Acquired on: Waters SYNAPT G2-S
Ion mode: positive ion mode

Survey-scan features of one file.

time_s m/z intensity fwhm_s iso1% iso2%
43 314.123 6.7e4 4 15 -
43 150.078 4.9e4 3 - -
43 204.123 4.9e4 4 10 -
43 195.113 3.2e4 4 - -
43 130.087 3.0e4 4 7 -
43 138.092 1.5e4 3 - -
43 188.103 1.5e4 4 - -
43 356.134 1.5e4 4 - -
43 169.036 1.3e4 4 - -
43 121.065 1.3e4 4 - -
43 245.149 9.8e3 3 - -
44 166.073 1.9e5 3 - -
44 123.056 8.4e4 3 5 -
44 259.129 4.0e4 4 13 -
44 230.125 2.3e4 3 - -
44 343.161 1.9e4 4 13 -
44 283.140 1.8e4 4 - -
44 213.124 1.5e4 4 14 -
44 207.113 1.4e4 3 - -
45 228.098 4.1e4 4 11 2
45 301.150 3.6e4 5 - -
45 190.119 1.6e4 5 - -
46 342.154 2.3e4 4 - -
46 215.017 1.5e4 4 - -
47 229.155 3.7e4 18 - -
47 130.050 1.3e4 6 7 -
47 182.081 1.3e4 4 - -
47 212.053 1.0e4 5 7 -
48 255.134 1.2e5 5 - -
48 202.119 9.7e4 6 7 -
48 126.092 2.6e4 3 - -
48 160.133 2.3e4 7 - -
48 340.063 1.2e4 5 - -
48 159.077 1.1e4 5 - -
48 126.055 1.0e4 5 - -
49 332.134 6.2e4 4 13 -
49 158.093 1.6e4 4 - -
51 301.150 3.5e4 4 - -
51 184.108 9.8e3 5 - -
52 142.050 1.3e4 5 - -
52 314.123 1.2e4 6 23 -
53 344.134 2.5e4 4 - -
53 136.076 2.2e4 4 - -
53 168.102 2.0e4 6 - -
53 182.081 1.9e4 4 11 -
53 238.093 1.6e4 4 - -
53 165.055 1.6e4 6 - -
53 123.044 1.2e4 4 - -
53 119.049 1.2e4 7 - -
53 264.053 1.1e4 6 - -
53 241.155 1.1e4 22 - -
54 235.119 2.0e4 3 - -
54 170.081 1.8e4 7 9 -
54 200.103 1.5e4 4 - -
54 160.108 1.4e4 4 9 -
54 262.038 1.1e4 3 - -
55 353.134 6.1e4 4 16 -
55 204.134 4.5e4 3 9 -
55 336.107 1.2e4 5 - -
56 271.140 7.7e5 4 10 1
56 229.129 1.8e4 4 - -
56 253.130 1.3e4 4 - -
56 166.098 1.1e4 4 - -
56 297.058 1.0e4 4 - -
57 252.073 3.9e4 3 - -
58 304.102 1.4e4 3 - -
58 128.071 1.3e4 4 - -
59 248.149 7.4e4 4 11 -
60 122.060 1.2e4 4 - -
61 174.124 2.9e5 4 6 -
61 365.174 2.1e4 3 16 -
62 267.134 2.5e6 4 12 1
62 268.104 9.6e4 3 - -
62 136.062 7.1e4 3 - -
64 326.087 4.3e4 5 - -
64 245.161 1.2e4 5 - -
64 324.105 1.0e4 4 - -
65 136.040 4.8e5 5 2 -
65 154.050 1.5e5 5 - -
65 330.060 2.1e4 4 - -
65 152.057 1.0e4 5 - -
67 185.092 1.5e4 4 - -
68 153.066 6.8e5 5 6 -
68 196.097 1.2e4 5 - -
69 174.124 4.6e4 5 - -
69 271.140 1.4e4 5 13 -
70 343.063 1.8e4 4 12 -
71 276.144 3.7e4 4 13 -
71 166.050 2.4e4 4 - -
71 112.076 1.8e4 3 - -
71 184.061 1.5e4 4 - -
71 217.118 9.6e3 3 - -
72 142.087 1.7e4 4 - -
72 226.155 1.0e4 3 - -
74 257.113 1.5e4 4 - -
75 155.082 2.0e4 3 - -
75 140.082 1.4e4 4 - -
76 177.102 1.7e5 4 9 -
76 139.050 2.1e4 4 - -
76 203.082 1.4e4 3 15 -
76 275.110 1.4e4 3 - -
77 229.155 8.3e4 4 11 1
77 256.081 1.2e4 3 - -
77 303.112 1.2e4 5 - -
78 140.071 1.5e4 4 - -
79 153.041 4.3e4 3 - -
79 144.066 1.4e4 6 8 -
79 326.072 9.6e3 5 - -
80 338.087 2.1e4 6 18 -
80 215.048 2.0e4 4 - -
80 313.139 1.1e4 4 - -
80 295.129 1.0e4 4 - -
81 166.072 1.0e5 4 - -
81 262.165 5.8e4 5 - -
81 254.150 2.4e4 5 - -
83 283.139 3.1e4 5 11 -
83 112.076 2.0e4 5 - -
83 152.057 1.9e4 5 - -
83 297.108 1.3e4 5 - -
83 150.091 1.1e4 5 - -
84 285.155 1.2e5 4 11 -
84 350.123 1.6e4 7 14 -
84 166.086 1.1e4 5 - -
85 254.102 6.8e4 4 12 -
85 245.149 4.0e4 6 12 -
85 199.108 2.4e4 4 - -
85 568.272 2.3e4 3 25 -
85 247.129 2.1e4 3 - -
85 473.176 1.9e4 4 - -
85 281.149 1.9e4 4 - -
85 132.066 1.7e4 6 - -
85 302.170 1.0e4 4 - -
86 127.039 4.0e5 3 5 -
86 303.071 1.4e5 3 - -
86 325.053 5.4e4 4 - -
86 367.149 3.9e4 4 - -
86 315.100 1.3e4 3 - -
86 181.097 1.2e4 5 9 -
86 149.021 1.1e4 4 - -
87 126.092 4.5e4 4 - -
87 172.097 4.5e4 4 8 -
87 440.213 1.8e4 4 - -
87 213.123 1.2e4 4 - -
87 343.161 1.1e4 3 - -
87 285.144 1.1e4 3 - -
87 310.077 1.1e4 4 - -
88 120.081 3.7e4 4 - -
88 366.118 1.5e4 7 - -
89 297.145 3.5e6 3 14 1
89 227.103 3.0e4 5 - -
89 192.102 2.6e4 4 - -
89 255.134 1.6e4 6 12 -
89 180.088 1.6e4 4 - -
89 261.123 1.6e4 3 - -
89 253.155 1.5e4 4 13 -
89 210.112 1.0e4 4 - -
90 220.118 2.4e5 3 - -
90 202.107 8.0e4 3 - -
90 184.097 4.7e4 3 - -
90 158.027 4.3e4 3 8 -
90 287.160 3.3e4 4 - -
90 189.087 2.1e4 4 - -
90 242.100 2.0e4 3 - -
90 202.053 1.5e4 3 - -
90 243.134 1.4e4 4 - -
90 268.118 1.2e4 3 - -
91 279.134 5.6e4 5 13 -
92 285.144 5.2e4 5 - -
92 226.107 5.2e4 4 11 -
92 279.083 1.9e4 5 - -
92 198.112 1.2e4 4 - -
93 325.139 8.4e4 3 13 -
93 280.165 2.0e4 4 - -
93 132.066 1.8e4 5 - -
93 129.055 1.6e4 5 - -
93 154.050 1.1e4 4 - -
94 206.045 1.1e6 3 9 -
94 178.050 2.0e5 3 8 -
94 311.160 1.8e5 4 - -
94 188.034 1.7e5 3 - -
94 160.040 1.2e5 3 - -
95 247.129 3.6e4 6 10 -
95 201.123 1.8e4 6 - -
95 132.045 1.7e4 5 - -
96 325.088 6.8e4 4 - -
96 204.069 2.6e4 4 - -
97 240.123 2.8e4 5 - -
97 190.086 2.6e4 5 - -
97 382.149 2.3e4 5 20 -
97 229.154 2.1e4 6 15 -
97 188.071 1.7e4 5 - -
97 304.150 1.7e4 4 15 -
97 236.092 1.3e4 5 - -
97 186.058 1.3e4 5 - -
97 116.071 1.0e4 6 - -
99 610.318 2.1e4 4 - -
100 190.050 3.4e5 5 - -
100 172.039 5.2e4 7 - -
100 326.087 3.6e4 4 - -
100 150.055 2.9e4 4 - -
